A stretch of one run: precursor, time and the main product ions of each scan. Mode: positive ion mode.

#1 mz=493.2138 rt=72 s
[83.0489]=4
[91.0557]=4
[119.0856]=9
[195.0317]=9
[308.1108]=13
[330.9492]=1
[364.1753]=11
[375.1348]=27
[415.1522]=5
[415.1750]=14
[419.2296]=8
[420.2485]=10
[476.3033]=9
[493.2111]=100

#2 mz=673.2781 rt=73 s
[59.0628]=12
[532.9192]=2
[550.9724]=1
[629.1094]=2
[673.2758]=100

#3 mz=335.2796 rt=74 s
[116.9639]=11
[116.9754]=21
[195.0381]=83
[195.1349]=14
[256.9648]=80
[261.0885]=48
[300.1998]=69
[335.2750]=100

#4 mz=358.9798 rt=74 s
[59.9895]=1
[59.9970]=1
[88.0215]=11
[116.0535]=19
[136.9321]=4
[211.9634]=2
[229.9750]=5
[238.9941]=3
[239.0089]=1
[239.9721]=4
[252.8335]=1
[256.9625]=2
[283.0359]=3
[298.9418]=5
[342.0928]=14
[358.9790]=100

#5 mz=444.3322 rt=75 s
[89.0627]=13
[121.0650]=17
[133.0826]=11
[165.0893]=8
[165.0982]=3
[233.1903]=6
[277.2134]=4
[277.2274]=5
[315.1776]=87
[336.6827]=4
[427.3049]=100
[444.3275]=100

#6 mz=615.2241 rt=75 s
[119.0865]=5
[377.0451]=25
[455.0992]=45
[495.1100]=6
[495.1323]=43
[573.1758]=100
[615.2193]=22
[615.2297]=9

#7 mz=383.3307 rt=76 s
[59.0629]=6
[121.0653]=3
[130.9331]=3
[157.1010]=3
[172.9792]=3
[176.1079]=15
[190.9925]=2
[218.9672]=2
[278.9865]=4
[301.1414]=4
[325.2284]=65
[325.2847]=7
[330.7051]=2
[349.2589]=2
[365.3127]=4
[366.2612]=4
[366.2975]=5
[383.3333]=100

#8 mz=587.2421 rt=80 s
[59.0629]=14
[195.0392]=3
[420.9247]=3
[467.0870]=1
[587.2405]=100

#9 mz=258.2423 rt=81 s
[98.9759]=16
[135.1161]=2
[157.0180]=12
[207.0389]=6
[212.2339]=4
[217.0186]=100
[223.0556]=2
[223.1694]=6
[230.2467]=45
[240.2333]=17
[241.0873]=3
[241.1362]=3
[241.1713]=3
[241.2181]=11
[258.2428]=54

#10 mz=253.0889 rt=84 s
[59.0628]=39
[88.9385]=2
[116.9680]=67
[134.9795]=7
[195.0363]=100
[253.0887]=10

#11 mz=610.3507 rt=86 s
[184.0727]=39
[221.0900]=4
[355.0644]=4
[469.2916]=8
[610.3430]=100

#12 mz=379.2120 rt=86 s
[59.0645]=8
[98.9769]=8
[101.0587]=8
[149.0194]=45
[172.9407]=22
[196.9458]=7
[214.9546]=100
[217.0169]=8
[232.9562]=38
[256.8810]=8
[256.9675]=13
[257.0013]=25
[272.9799]=9
[275.0054]=22
[276.9760]=13
[285.1482]=4
[318.9758]=23
[361.2518]=5

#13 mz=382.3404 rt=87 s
[59.0625]=66
[127.1145]=6
[142.0950]=8
[149.0229]=9
[153.0895]=6
[172.9421]=4
[191.1776]=11
[201.9721]=7
[261.1489]=11
[307.2613]=6
[347.2180]=27
[347.2666]=15
[347.3207]=6
[364.1358]=9
[365.1950]=10
[365.2287]=16
[365.2723]=37
[382.3454]=100

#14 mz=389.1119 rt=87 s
[116.9678]=28
[134.9778]=4
[152.9888]=2
[195.0358]=100
[371.0544]=21

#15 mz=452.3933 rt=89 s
[89.0605]=2
[133.0860]=8
[177.1180]=18
[239.1475]=55
[452.3907]=100

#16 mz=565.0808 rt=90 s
[116.9665]=3
[119.0827]=3
[195.0333]=19
[310.9952]=11
[329.0055]=20
[353.0490]=4
[371.0539]=100
[398.8328]=4
[547.2719]=8
[548.2430]=3
[565.0857]=17

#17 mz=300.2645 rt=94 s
[58.0690]=21
[89.0661]=6
[111.0820]=5
[133.0908]=5
[135.1182]=3
[145.1066]=4
[149.1310]=4
[151.1499]=5
[163.1447]=3
[180.1733]=3
[187.0014]=5
[218.0269]=3
[259.0648]=10
[265.2096]=13
[283.1696]=23
[283.1960]=8
[283.2660]=12
[300.2673]=100

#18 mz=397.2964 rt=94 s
[57.0774]=6
[59.0633]=22
[101.0619]=11
[149.0214]=77
[174.9323]=19
[216.9468]=100
[256.9650]=41
[271.1501]=15
[274.9798]=55
[276.9395]=24
[277.0070]=6
[334.9982]=40
[380.2115]=14

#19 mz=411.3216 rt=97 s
[59.0630]=8
[149.0234]=7
[150.0238]=7
[168.0368]=2
[217.0182]=100
[217.1038]=3
[231.0743]=3
[232.9758]=3
[250.9980]=6
[293.0036]=6
[293.1865]=4
[306.9916]=3
[351.2215]=13
[355.2083]=3
[394.2212]=5
[394.3164]=3
[411.3208]=22

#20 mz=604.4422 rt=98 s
[133.0857]=3
[165.0942]=2
[177.1068]=2
[177.1264]=4
[207.1039]=6
[261.2207]=2
[263.1655]=10
[305.2426]=4
[339.8780]=2
[349.2632]=4
[441.3234]=2
[447.2543]=4
[456.1379]=3
[519.3204]=4
[531.2886]=3
[544.3212]=6
[587.4205]=15
[604.4382]=100

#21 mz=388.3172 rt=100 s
[57.0719]=16
[59.0617]=100
[59.0858]=3
[101.0568]=25
[101.0647]=9
[129.0553]=90
[147.0636]=59
[261.1648]=14
[328.0768]=12
[371.2257]=24
[371.3051]=41
[371.3130]=37
[388.3116]=78

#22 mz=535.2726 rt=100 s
[59.0619]=4
[195.0403]=13
[256.9567]=2
[450.2086]=9
[473.1473]=10
[475.2571]=7
[535.2761]=100

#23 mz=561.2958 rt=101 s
[59.0624]=16
[173.0801]=1
[232.9852]=1
[367.1949]=7
[380.9899]=1
[396.9030]=1
[440.9570]=1
[459.1281]=1
[517.0841]=1
[544.3932]=1
[561.2939]=100

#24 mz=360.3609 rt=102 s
[91.0565]=7
[93.0704]=3
[95.0856]=2
[105.0327]=17
[115.0555]=3
[117.0670]=2
[119.0858]=36
[128.9519]=2
[133.1044]=3
[163.0745]=57
[214.9514]=10
[240.2704]=6
[240.2841]=2
[242.2878]=2
[343.1579]=7
[360.3636]=100

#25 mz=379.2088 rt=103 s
[85.0817]=4
[98.9749]=5
[154.9319]=11
[172.9480]=6
[198.9556]=7
[214.9524]=100
[214.9804]=7
[217.0171]=46
[232.9547]=14
[232.9634]=9
[256.9591]=33
[258.9342]=15
[258.9683]=15
[274.9847]=8
[275.0011]=23

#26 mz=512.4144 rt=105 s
[86.0990]=6
[89.0597]=12
[133.0851]=13
[169.1915]=2
[177.1118]=6
[184.0726]=63
[185.0761]=25
[186.0771]=25
[239.1533]=3
[257.2461]=2
[257.2637]=2
[301.2704]=4
[327.1996]=28
[452.1759]=3
[452.3002]=4
[495.3838]=35
[495.4099]=6
[512.4132]=100

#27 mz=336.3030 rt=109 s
[59.0632]=100
[67.0547]=3
[83.0829]=11
[97.0648]=8
[98.9727]=6
[119.0866]=4
[123.1097]=2
[133.1050]=17
[137.0944]=9
[151.0981]=23
[301.2923]=27
[319.2950]=92

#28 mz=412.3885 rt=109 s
[57.0713]=2
[59.0618]=56
[100.1135]=4
[149.0271]=6
[217.0181]=12
[218.0142]=4
[218.0223]=8
[232.9761]=3
[232.9912]=6
[269.0266]=5
[293.0018]=7
[352.3118]=4
[368.2174]=9
[377.2113]=4
[377.2997]=6
[395.2604]=6
[412.3847]=100

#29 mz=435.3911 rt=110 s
[59.0584]=1
[59.0646]=5
[123.1162]=1
[195.0290]=10
[253.0813]=1
[253.0955]=5
[285.2504]=1
[314.9745]=2
[315.0079]=15
[362.3029]=10
[375.1871]=8
[435.3938]=100

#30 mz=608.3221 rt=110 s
[104.1112]=2
[162.9451]=3
[180.9593]=2
[184.0691]=4
[184.0791]=2
[210.9719]=2
[433.1983]=2
[445.1855]=3
[445.2058]=2
[489.2385]=6
[492.2797]=18
[518.2606]=3
[526.1751]=3
[532.3408]=2
[546.2513]=9
[548.2917]=3
[548.3122]=10
[608.3192]=100

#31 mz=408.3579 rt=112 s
[59.0641]=75
[89.0615]=22
[133.0824]=28
[149.0228]=80
[167.0440]=6
[177.1124]=6
[195.0422]=7
[195.1196]=34
[195.1358]=34
[391.3397]=100
[408.3561]=78

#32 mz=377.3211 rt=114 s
[98.9756]=5
[123.1143]=3
[196.9182]=6
[256.9636]=100
[274.9764]=26
[292.9815]=4
[316.9838]=13
[317.0216]=11
[340.7636]=6
[377.3187]=43

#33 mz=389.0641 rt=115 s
[116.9678]=29
[134.9779]=5
[152.9901]=2
[195.0352]=100
[371.0564]=21
[389.0651]=9

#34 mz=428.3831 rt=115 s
[57.0739]=2
[59.0624]=41
[88.0748]=2
[165.0853]=1
[271.1656]=3
[307.9756]=4
[309.2787]=28
[411.2941]=3
[428.3777]=100

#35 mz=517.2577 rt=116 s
[105.0681]=5
[119.0856]=30
[133.0666]=6
[133.0766]=3
[161.0163]=5
[184.0712]=11
[184.0870]=6
[328.2874]=5
[334.3022]=6
[374.9488]=3
[397.1961]=5
[413.2615]=11
[457.2931]=19
[458.2909]=26
[492.3339]=6
[510.3485]=2
[515.7366]=8
[517.2529]=100

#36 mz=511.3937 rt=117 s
[86.0976]=5
[104.1078]=21
[105.1104]=6
[124.9995]=6
[166.0624]=2
[184.0730]=100
[185.0760]=30
[258.1097]=2
[328.2913]=6
[434.2730]=3
[493.3472]=46
[509.7196]=3

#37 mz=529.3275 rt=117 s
[86.0953]=1
[104.1067]=9
[162.9457]=2
[180.9576]=1
[195.0355]=2
[216.8979]=1
[240.0959]=3
[309.2107]=1
[316.9435]=1
[327.2892]=3
[335.1363]=2
[433.2754]=1
[445.2105]=4
[492.2696]=4
[492.3408]=14
[499.7922]=7
[510.3597]=1
[529.3280]=100

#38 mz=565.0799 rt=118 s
[116.9670]=3
[195.0355]=29
[268.9475]=4
[310.9976]=7
[329.0065]=18
[353.0453]=3
[371.0537]=100
[565.0852]=12

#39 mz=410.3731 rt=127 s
[59.0627]=56
[149.0234]=11
[352.3212]=2
[393.2267]=4
[410.3737]=100

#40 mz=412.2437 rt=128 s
[59.0626]=100
[148.8904]=4
[149.0229]=10
[217.0193]=23
[218.0194]=10
[232.9823]=13
[250.9957]=3
[271.9376]=4
[293.0074]=14
[311.0070]=7
[352.0465]=18
[352.1793]=5
[353.1930]=7
[353.9348]=8
[377.3435]=3
[395.2498]=4
[395.2924]=9
[412.2446]=43

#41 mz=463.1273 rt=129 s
[196.9252]=43
[207.0316]=78
[223.0634]=81
[281.0481]=97
[297.0873]=47
[298.9517]=60
[340.8786]=100
[340.9374]=57
[345.1307]=29
[355.0737]=44
[358.9393]=29
[358.9962]=29
[359.0222]=29
[360.9893]=44
[380.9443]=60
[400.8395]=39
[429.0817]=32
[445.1169]=49

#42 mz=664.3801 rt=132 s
[105.0708]=4
[149.0601]=2
[184.0728]=5
[217.1199]=3
[219.1753]=2
[259.1689]=4
[265.1069]=4
[295.1175]=6
[351.1755]=2
[399.1800]=3
[471.2327]=3
[517.2269]=9
[527.2980]=10
[535.2328]=23
[591.2942]=8
[647.3558]=100
[664.3760]=53

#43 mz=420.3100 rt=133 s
[131.0836]=15
[133.1013]=19
[135.0787]=18
[145.0994]=15
[195.1216]=25
[201.1647]=16
[269.2251]=14
[280.2197]=15
[293.2228]=23
[307.1895]=14
[311.2321]=21
[311.2488]=22
[312.9942]=19
[313.0107]=18
[325.0417]=17
[403.2782]=19
[403.2965]=15
[420.3141]=100

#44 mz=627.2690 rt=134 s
[59.0632]=15
[217.0103]=4
[433.3748]=7
[567.1564]=2
[618.4083]=2
[627.2747]=100

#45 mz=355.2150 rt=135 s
[295.1943]=100
[313.2048]=38
[355.2135]=11

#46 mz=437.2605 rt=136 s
[59.0642]=12
[243.0889]=2
[256.9760]=6
[295.1936]=23
[313.2054]=13
[355.2209]=8
[377.1982]=100
[377.2294]=3
[377.6901]=3
[395.2041]=42
[395.2322]=2
[396.1793]=4
[437.2595]=3

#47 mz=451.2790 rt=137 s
[59.0641]=100
[195.0333]=29
[253.0882]=26
[295.1950]=49
[295.2034]=28
[301.2080]=14
[313.1859]=7
[313.2209]=22
[433.0150]=26

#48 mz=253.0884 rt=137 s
[59.0631]=46
[88.9376]=3
[114.9530]=2
[116.9680]=71
[134.9787]=7
[152.9881]=3
[195.0358]=100
[253.0899]=10

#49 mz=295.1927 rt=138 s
[56.9680]=2
[82.9793]=1
[105.0031]=1
[108.9953]=1
[110.9805]=1
[116.9680]=10
[134.9816]=2
[181.0549]=1
[195.0348]=15
[209.0914]=1
[211.1084]=1
[237.0826]=13
[295.1936]=100

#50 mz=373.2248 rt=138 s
[59.0654]=3
[98.9783]=6
[175.0066]=10
[263.2387]=9
[282.2303]=13
[295.1922]=100
[313.2020]=71
[315.1641]=17
[333.1842]=4
[355.2183]=40
[356.1123]=24
[373.2242]=30

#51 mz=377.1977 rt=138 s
[59.0635]=1
[123.1171]=4
[195.0379]=12
[256.9625]=48
[274.9754]=15
[295.1951]=11
[304.8988]=4
[313.2010]=4
[316.9939]=1
[317.0178]=9
[317.1889]=15
[319.2594]=4
[335.0157]=1
[335.1862]=4
[377.1963]=100

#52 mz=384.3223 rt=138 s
[59.0625]=100
[81.0709]=37
[93.0675]=8
[123.1152]=9
[302.2173]=29
[325.3365]=75
[331.2562]=15
[331.2928]=38
[349.3027]=23
[355.1431]=8
[366.3434]=32
[367.3227]=32

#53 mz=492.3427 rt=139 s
[86.0961]=2
[125.0031]=2
[163.0160]=2
[235.0792]=1
[251.0449]=9
[297.9945]=1
[307.1106]=13
[307.2488]=1
[360.3175]=1
[363.1712]=33
[367.1840]=1
[411.0879]=2
[419.2303]=17
[433.2662]=5
[433.2868]=3
[475.2951]=37
[475.3435]=3
[492.3425]=100

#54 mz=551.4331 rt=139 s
[119.0866]=10
[184.0754]=10
[195.0402]=4
[233.9855]=6
[234.8931]=7
[295.1927]=100
[313.2048]=39
[331.2128]=20
[370.1241]=7
[408.1540]=4
[431.1304]=8
[447.1581]=6
[450.1819]=15
[491.1924]=4
[491.2362]=11
[551.4280]=92

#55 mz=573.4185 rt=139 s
[116.9700]=3
[195.0337]=27
[217.0197]=6
[256.9708]=2
[295.2030]=6
[317.1836]=6
[453.1803]=77
[453.2083]=4
[453.3781]=5
[471.1935]=36
[513.0966]=2
[573.4218]=100

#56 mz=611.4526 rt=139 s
[295.1949]=100
[313.2042]=44
[331.2153]=8
[355.2190]=8
[355.2371]=5
[355.2641]=8
[417.1546]=3
[431.2183]=4
[490.2154]=3
[491.2307]=6
[551.1534]=2
[551.4350]=89
[569.4261]=2
[611.4586]=34

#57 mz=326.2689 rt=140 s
[117.0874]=13
[135.1219]=24
[163.8673]=14
[165.0053]=26
[208.1914]=23
[209.1723]=50
[226.1743]=24
[283.1985]=27
[284.1589]=14
[285.2393]=41
[291.1972]=18
[303.1217]=28
[307.9717]=14
[308.2407]=86
[308.2646]=76
[309.1989]=14
[309.2256]=100
[309.2812]=86

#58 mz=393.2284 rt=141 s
[59.0619]=3
[149.0260]=10
[167.0341]=3
[191.1191]=2
[195.0314]=2
[217.0211]=3
[275.1656]=3
[293.1845]=9
[295.1994]=4
[302.1854]=5
[310.1551]=3
[311.1790]=6
[332.9635]=2
[333.1637]=4
[376.2052]=2
[376.2570]=100

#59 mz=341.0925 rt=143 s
[59.0651]=10
[152.0610]=12
[165.0689]=12
[215.0332]=2
[229.0619]=5
[341.0959]=100

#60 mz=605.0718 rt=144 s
[59.0662]=12
[217.0177]=89
[366.8643]=12
[411.0510]=100
[480.8545]=9
[498.9198]=7
[534.7289]=10

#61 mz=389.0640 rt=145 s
[116.9680]=35
[129.0551]=4
[134.9787]=5
[195.0360]=100
[329.0092]=2
[371.0562]=22
[371.3144]=4
[389.0636]=8

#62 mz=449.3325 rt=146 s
[59.0628]=78
[60.0635]=9
[116.9673]=23
[134.9866]=5
[195.0388]=100
[212.9662]=7
[238.9511]=9
[300.9498]=13
[326.9384]=3
[373.0624]=12
[440.8121]=3
[449.3262]=21

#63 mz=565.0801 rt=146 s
[116.9685]=5
[195.0361]=36
[268.9473]=4
[295.0020]=3
[310.9982]=9
[329.0057]=19
[353.0455]=3
[371.0529]=100
[440.8151]=4
[548.1572]=9

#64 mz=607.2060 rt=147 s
[59.0623]=10
[59.0730]=1
[195.0394]=10
[217.0201]=2
[219.0217]=6
[307.2512]=13
[307.2737]=4
[376.8611]=8
[412.0539]=6
[412.2961]=4
[413.2939]=9
[440.8669]=4
[458.9955]=9
[503.1614]=7
[503.2153]=2
[525.2132]=7
[545.1629]=5
[607.2053]=100

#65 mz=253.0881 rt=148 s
[59.0630]=35
[88.9370]=2
[114.9537]=3
[116.9679]=62
[134.9790]=6
[152.9884]=3
[195.0355]=100
[253.0879]=13

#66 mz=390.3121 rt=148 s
[116.9673]=12
[117.9723]=5
[135.1189]=5
[147.0639]=7
[161.1348]=7
[195.0353]=44
[196.0389]=50
[263.2288]=5
[301.2843]=18
[319.2951]=49
[330.0144]=5
[336.3250]=100
[337.3083]=10
[354.3340]=16
[372.0583]=31
[372.3026]=11
[373.3223]=16
[390.3138]=83

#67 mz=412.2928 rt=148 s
[59.0624]=14
[217.0200]=25
[218.0199]=15
[232.9838]=10
[292.9984]=16
[341.1232]=5
[352.0477]=9
[376.3199]=100
[376.3519]=3
[412.2936]=71

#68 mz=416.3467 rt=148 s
[59.0639]=35
[178.1396]=8
[195.0365]=3
[199.0723]=34
[255.1966]=6
[295.1960]=7
[299.1522]=37
[399.2492]=100
[399.3542]=28
[416.3458]=20

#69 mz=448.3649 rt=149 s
[59.0628]=68
[116.9694]=7
[195.0365]=16
[196.0418]=6
[253.0885]=9
[253.1065]=2
[254.0983]=25
[390.0796]=3
[431.2978]=3
[448.3647]=100

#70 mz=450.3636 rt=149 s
[59.0634]=18
[116.9684]=19
[134.9828]=4
[195.0352]=100
[256.2992]=3
[433.1478]=3
[450.3651]=17

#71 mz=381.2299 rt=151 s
[172.9427]=17
[200.9690]=4
[232.9989]=4
[239.0023]=6
[240.9791]=3
[240.9927]=4
[258.9940]=8
[260.9214]=4
[260.9794]=8
[276.9394]=6
[276.9911]=6
[278.9606]=3
[298.9506]=4
[320.9998]=5
[321.2104]=100
[339.2186]=39
[346.2796]=6
[381.2288]=19

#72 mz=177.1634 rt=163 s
[54.9869]=33
[56.9662]=5
[91.0532]=3
[98.9754]=100
[116.9950]=18
[119.0895]=14
[135.9746]=8
[145.0874]=4
[149.0258]=28
[158.9934]=12
[159.0316]=8
[160.1120]=8

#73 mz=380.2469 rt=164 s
[89.0650]=2
[98.9771]=8
[133.0849]=2
[172.9439]=4
[177.1164]=4
[195.1202]=13
[214.9460]=2
[251.0363]=2
[251.0649]=2
[256.9723]=4
[259.9590]=2
[318.2049]=6
[320.2284]=41
[338.2386]=25
[343.2884]=2
[363.3063]=7
[363.3224]=9
[380.2468]=100

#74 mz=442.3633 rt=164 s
[59.0616]=52
[99.0477]=3
[214.9479]=2
[309.2025]=9
[320.2271]=32
[321.2179]=6
[327.2939]=20
[337.9890]=6
[380.2438]=14
[382.2465]=68
[383.1418]=13
[407.2487]=14
[425.3083]=17
[442.3628]=100

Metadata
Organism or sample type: Mus musculus
Genotype: db/db diabetic
Method: positive ion mode
Health: diabetic
Material: Retina
Title: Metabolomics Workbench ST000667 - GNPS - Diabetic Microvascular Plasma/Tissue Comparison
